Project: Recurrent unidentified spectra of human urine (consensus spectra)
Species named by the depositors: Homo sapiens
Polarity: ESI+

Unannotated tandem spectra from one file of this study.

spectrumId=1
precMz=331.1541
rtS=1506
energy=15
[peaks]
50.9844 [1];
94.0508 [1];
181.1718 [1];
248.8624 [2];
266.8736 [4];
290.9235 [1];
304.3392 [1];
309.8682 [1];
331.1536 [100]

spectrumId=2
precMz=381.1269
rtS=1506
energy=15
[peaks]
72.9965 [4];
91.0694 [4];
125.0202 [3];
143.0818 [4];
170.8972 [3];
173.0785 [100];
184.8892 [4];
195.1228 [4];
204.1341 [3];
228.9982 [24];
230.9938 [10];
231.0377 [5];
244.8456 [5];
244.9723 [8];
245.8462 [4];
281.0543 [3];
282.0425 [3];
304.3063 [3];
312.8330 [4];
320.8273 [3];
328.3336 [3]

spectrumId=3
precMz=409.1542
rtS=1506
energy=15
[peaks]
80.9480 [100];
161.9083 [79];
178.0562 [45];
238.8941 [42];
290.9420 [72];
319.3295 [45];
344.7969 [91]

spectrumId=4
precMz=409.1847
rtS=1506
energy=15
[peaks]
57.9156 [3];
80.9479 [4];
82.0152 [3];
107.9668 [4];
113.0805 [2];
128.9753 [3];
183.0015 [3];
220.9347 [10];
313.7516 [3];
326.7994 [3];
327.8033 [4];
340.8630 [5];
344.7986 [7];
357.1147 [2];
362.8083 [3];
373.3245 [2];
386.2473 [2];
409.1837 [100]

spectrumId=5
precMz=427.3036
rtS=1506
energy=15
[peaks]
76.0460 [2];
80.9482 [1];
104.1326 [1];
127.8558 [2];
130.1570 [2];
148.9170 [2];
194.8202 [2];
216.9227 [3];
228.9981 [9];
230.9934 [5];
232.8965 [2];
315.1803 [4];
388.3378 [1];
401.3926 [2];
427.3026 [100]

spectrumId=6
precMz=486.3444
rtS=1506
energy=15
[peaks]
112.9407 [2];
133.0862 [6];
139.8762 [2];
152.0605 [4];
178.2116 [5];
178.2281 [5];
200.9136 [3];
204.7888 [4];
254.0650 [2];
288.9222 [7];
291.2328 [5];
297.8808 [7];
315.1812 [61];
342.2463 [3];
355.8571 [4];
418.8827 [4];
441.3217 [44];
446.9789 [3];
450.3049 [2];
486.3437 [100]

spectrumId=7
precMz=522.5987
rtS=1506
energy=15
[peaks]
63.9460 [2];
77.9262 [1];
119.0234 [1];
123.0865 [2];
174.0659 [2];
199.9989 [2];
204.7944 [2];
258.9249 [2];
318.2923 [1];
360.2840 [3];
363.7914 [2];
451.2542 [2];
454.8523 [3];
475.0566 [2];
522.5985 [100]

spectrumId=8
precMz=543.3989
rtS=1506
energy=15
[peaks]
89.0599 [5];
97.0770 [3];
132.9808 [4];
133.0859 [11];
173.0784 [5];
177.1117 [6];
221.1382 [7];
243.1511 [4];
298.7441 [3];
310.8263 [3];
330.2361 [4];
373.7616 [3];
406.7517 [4];
428.2615 [52];
428.7628 [15];
434.7712 [4];
436.1805 [4];
436.7748 [100];
437.2769 [29];
515.5854 [3];
540.9520 [3];
543.3967 [8]

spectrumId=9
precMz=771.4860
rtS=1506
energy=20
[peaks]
89.0583 [1];
184.0724 [1];
195.0019 [1];
771.4862 [100]

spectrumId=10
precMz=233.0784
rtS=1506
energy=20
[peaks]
51.0084 [2];
65.9963 [2];
81.0863 [4];
102.1184 [2];
122.9191 [4];
163.0279 [5];
163.1495 [2];
179.0959 [4];
197.7927 [3];
207.0537 [4];
209.9785 [6];
215.0891 [8];
233.0789 [100]

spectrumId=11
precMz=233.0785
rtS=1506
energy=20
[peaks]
63.0332 [3];
63.9488 [3];
96.9217 [7];
104.0749 [2];
143.1828 [3];
163.0278 [7];
175.1314 [5];
180.1471 [2];
189.0431 [5];
194.9114 [5];
202.7958 [3];
207.0544 [8];
209.9787 [5];
212.9218 [3];
215.0890 [8];
221.9330 [3];
233.0788 [100]

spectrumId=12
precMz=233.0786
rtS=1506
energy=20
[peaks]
64.9827 [2];
81.0334 [5];
96.9218 [6];
101.0347 [4];
124.9510 [2];
132.0812 [4];
137.1299 [4];
181.0383 [6];
207.0544 [8];
215.0894 [6];
233.0789 [100]

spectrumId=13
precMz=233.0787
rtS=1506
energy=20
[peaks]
56.0753 [3];
67.0163 [3];
83.0260 [3];
84.9600 [4];
130.1656 [3];
145.8272 [5];
163.0278 [7];
164.0463 [3];
178.2263 [9];
189.0437 [4];
194.9109 [3];
215.0889 [8];
233.0790 [100]

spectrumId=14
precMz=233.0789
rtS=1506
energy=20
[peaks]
75.9568 [3];
96.9219 [6];
136.1381 [5];
151.8740 [5];
163.0276 [10];
178.2248 [14];
180.0504 [5];
189.0433 [5];
207.0535 [6];
209.9784 [9];
215.0893 [9];
233.0789 [100]

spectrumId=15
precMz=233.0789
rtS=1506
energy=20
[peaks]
86.9693 [4];
96.9221 [8];
106.1024 [5];
126.9453 [4];
156.8857 [6];
158.8829 [7];
176.8120 [3];
203.0100 [3];
215.0888 [12];
233.0789 [100]

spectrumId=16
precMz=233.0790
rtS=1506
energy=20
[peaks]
58.0892 [4];
80.9880 [4];
96.9219 [6];
107.0003 [2];
130.9179 [3];
133.8441 [4];
153.0290 [5];
163.0284 [5];
171.8572 [4];
189.0434 [4];
194.9109 [4];
207.0547 [4];
209.9786 [5];
210.8993 [6];
211.9952 [3];
215.0897 [5];
233.0792 [100]

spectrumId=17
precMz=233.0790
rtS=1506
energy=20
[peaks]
58.0878 [3];
65.8981 [5];
134.8613 [5];
160.8564 [5];
163.0277 [8];
207.0535 [9];
215.0888 [9];
226.8826 [5];
233.0790 [100]

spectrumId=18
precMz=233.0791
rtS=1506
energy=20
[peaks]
76.9537 [2];
96.9220 [5];
153.0289 [6];
153.1818 [3];
163.0279 [4];
175.1313 [4];
189.0441 [6];
194.9115 [7];
207.0545 [7];
210.8991 [5];
215.0894 [6];
233.0793 [100]

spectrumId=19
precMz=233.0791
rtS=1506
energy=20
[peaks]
77.0144 [6];
96.9219 [10];
97.1056 [6];
97.8778 [6];
233.0789 [100]

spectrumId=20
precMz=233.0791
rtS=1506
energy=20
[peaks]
96.9218 [5];
117.0181 [3];
142.8387 [3];
145.0173 [3];
153.0288 [5];
163.0283 [11];
182.0114 [3];
189.0443 [5];
194.9121 [4];
203.0120 [4];
207.0544 [5];
209.9786 [7];
210.8978 [2];
213.0166 [3];
215.0898 [7];
233.0793 [100]

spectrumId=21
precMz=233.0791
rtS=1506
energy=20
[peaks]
65.9181 [2];
76.0664 [2];
96.9221 [5];
153.0290 [7];
163.0282 [6];
178.2262 [10];
194.9112 [4];
207.0546 [6];
207.9314 [3];
209.9797 [6];
210.8995 [4];
215.0897 [5];
233.0793 [100]

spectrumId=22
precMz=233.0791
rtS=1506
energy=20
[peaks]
54.0416 [4];
78.9014 [2];
106.9053 [2];
163.0283 [5];
178.2270 [9];
212.9218 [4];
215.0891 [5];
227.2372 [2];
228.7687 [4];
233.0792 [100]

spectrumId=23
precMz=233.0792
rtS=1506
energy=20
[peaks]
73.0895 [5];
77.9175 [3];
131.0410 [3];
134.8674 [6];
160.8324 [6];
163.0278 [8];
180.8868 [5];
193.9764 [3];
200.1769 [3];
207.0546 [9];
209.9786 [8];
215.0885 [6];
231.1300 [6];
233.0790 [100]

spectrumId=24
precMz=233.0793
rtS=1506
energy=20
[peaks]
90.9632 [2];
96.0084 [4];
96.9219 [6];
102.0583 [4];
114.8579 [3];
153.0289 [7];
163.0279 [8];
178.2267 [13];
187.8829 [7];
194.9107 [7];
207.0541 [6];
210.8989 [15];
211.9105 [4];
215.0890 [4];
230.7648 [2];
233.0793 [100]

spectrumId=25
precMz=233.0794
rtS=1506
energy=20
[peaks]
96.9219 [5];
119.0019 [2];
153.0289 [7];
154.9387 [3];
163.0282 [7];
171.9026 [3];
173.9426 [2];
175.1315 [4];
184.8311 [4];
189.0439 [7];
203.0117 [4];
209.9786 [7];
215.0896 [8];
224.2717 [3];
233.0792 [100]

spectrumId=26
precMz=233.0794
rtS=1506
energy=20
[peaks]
50.9162 [2];
79.9936 [2];
96.9219 [4];
97.0506 [2];
119.0020 [3];
136.0607 [2];
153.0292 [4];
163.0282 [9];
175.1313 [5];
181.0388 [3];
186.0442 [4];
194.9113 [6];
196.0045 [3];
207.0544 [7];
209.9790 [4];
215.0890 [3];
219.7897 [2];
233.0793 [100]

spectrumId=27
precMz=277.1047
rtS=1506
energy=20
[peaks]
80.9478 [3];
90.9765 [2];
118.1129 [1];
134.9231 [1];
166.9750 [2];
177.9986 [2];
178.2271 [3];
204.0618 [2];
212.9777 [5];
250.2066 [2];
253.8625 [3];
259.1147 [2];
271.8748 [1];
277.1047 [100]

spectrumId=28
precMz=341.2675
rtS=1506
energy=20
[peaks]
70.0151 [1];
79.9030 [1];
80.9479 [5];
81.8668 [2];
92.0474 [2];
113.0748 [2];
127.8847 [1];
136.0481 [2];
152.9472 [7];
170.9581 [2];
261.9651 [2];
278.2741 [2];
294.8361 [4];
341.2665 [100]

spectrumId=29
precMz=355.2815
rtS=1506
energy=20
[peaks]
50.9859 [3];
56.9388 [4];
125.0303 [3];
127.1089 [2];
167.1924 [3];
178.2248 [10];
195.9951 [3];
308.9000 [12];
331.9160 [5];
349.0100 [3];
355.2819 [100]

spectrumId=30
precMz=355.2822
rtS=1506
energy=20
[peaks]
137.8945 [2];
169.1755 [2];
178.2265 [5];
186.9261 [1];
194.1006 [3];
196.8050 [2];
214.1622 [3];
215.7776 [3];
308.8999 [8];
331.9174 [4];
335.2704 [2];
342.9181 [3];
355.2820 [100]

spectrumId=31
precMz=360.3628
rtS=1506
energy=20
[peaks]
66.0338 [3];
84.0524 [3];
105.0050 [3];
110.9986 [3];
148.8375 [2];
184.8888 [7];
224.0290 [9];
230.9929 [4];
241.1926 [3];
255.8892 [3];
273.8723 [3];
349.8008 [3];
360.3623 [100]

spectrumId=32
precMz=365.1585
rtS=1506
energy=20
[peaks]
64.9935 [2];
76.9271 [1];
80.9480 [4];
90.9769 [3];
106.9396 [2];
109.1261 [2];
111.0674 [1];
151.9789 [3];
153.1413 [2];
159.9019 [2];
163.8527 [2];
178.2274 [2];
182.7974 [2];
256.9449 [2];
262.9054 [2];
286.3160 [2];
321.3617 [2];
349.2980 [2];
365.1578 [100]

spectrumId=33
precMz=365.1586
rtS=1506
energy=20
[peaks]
60.0010 [1];
60.9657 [2];
67.0381 [2];
80.9479 [5];
89.9857 [2];
90.9766 [3];
132.9972 [2];
140.0789 [2];
176.9371 [2];
321.7428 [2];
365.1579 [100]

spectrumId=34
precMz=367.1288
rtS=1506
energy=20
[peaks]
90.9767 [4];
107.9667 [4];
277.0963 [3];
321.1227 [100];
367.1335 [12]

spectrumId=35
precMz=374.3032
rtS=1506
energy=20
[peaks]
90.9767 [2];
98.0381 [1];
110.0317 [2];
178.2143 [3];
238.9077 [4];
254.1786 [2];
269.3233 [2];
288.7192 [2];
305.3134 [2];
314.7166 [2];
374.3029 [100]

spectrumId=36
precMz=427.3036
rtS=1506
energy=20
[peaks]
54.0311 [1];
54.9034 [1];
80.9479 [3];
85.0016 [2];
89.9084 [2];
101.0471 [2];
107.9663 [2];
156.1676 [2];
159.9667 [2];
173.0781 [3];
177.8943 [1];
178.2252 [3];
189.9684 [1];
196.7879 [1];
216.9223 [2];
228.9979 [15];
230.9928 [5];
271.8165 [2];
277.8476 [1];
291.7282 [2];
315.1795 [2];
427.3028 [100]

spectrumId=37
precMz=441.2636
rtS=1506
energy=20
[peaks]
52.9536 [2];
56.0872 [4];
133.0864 [6];
176.9640 [3];
204.0051 [3];
286.2007 [4];
300.7427 [4];
322.9526 [4];
327.3529 [4];
366.8089 [4];
385.1482 [7];
388.0430 [3];
409.6611 [4];
417.0257 [4];
441.2627 [100]

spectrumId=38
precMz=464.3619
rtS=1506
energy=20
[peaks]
57.0700 [5];
70.0530 [3];
80.8692 [3];
81.9101 [3];
171.1383 [100];
178.2265 [11];
209.8911 [3];
251.9003 [8];
269.9092 [6];
293.0152 [3];
352.0248 [3];
381.8206 [3];
403.7423 [3];
429.1630 [3]

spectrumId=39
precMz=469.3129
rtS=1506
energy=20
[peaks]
60.9742 [2];
76.9208 [1];
84.9992 [2];
85.9024 [1];
108.8798 [2];
188.8780 [1];
295.6784 [2];
315.2742 [2];
329.7205 [2];
331.0533 [1];
424.3263 [2];
469.3139 [100]

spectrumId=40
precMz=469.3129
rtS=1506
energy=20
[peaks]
55.9119 [2];
65.0603 [2];
102.1039 [2];
117.0836 [3];
161.1482 [2];
170.9930 [2];
214.1618 [3];
242.0499 [2];
285.3407 [3];
320.0900 [3];
332.8196 [3];
391.9807 [3];
403.7151 [2];
421.0765 [3];
455.8109 [2];
462.6731 [3];
469.3133 [100]
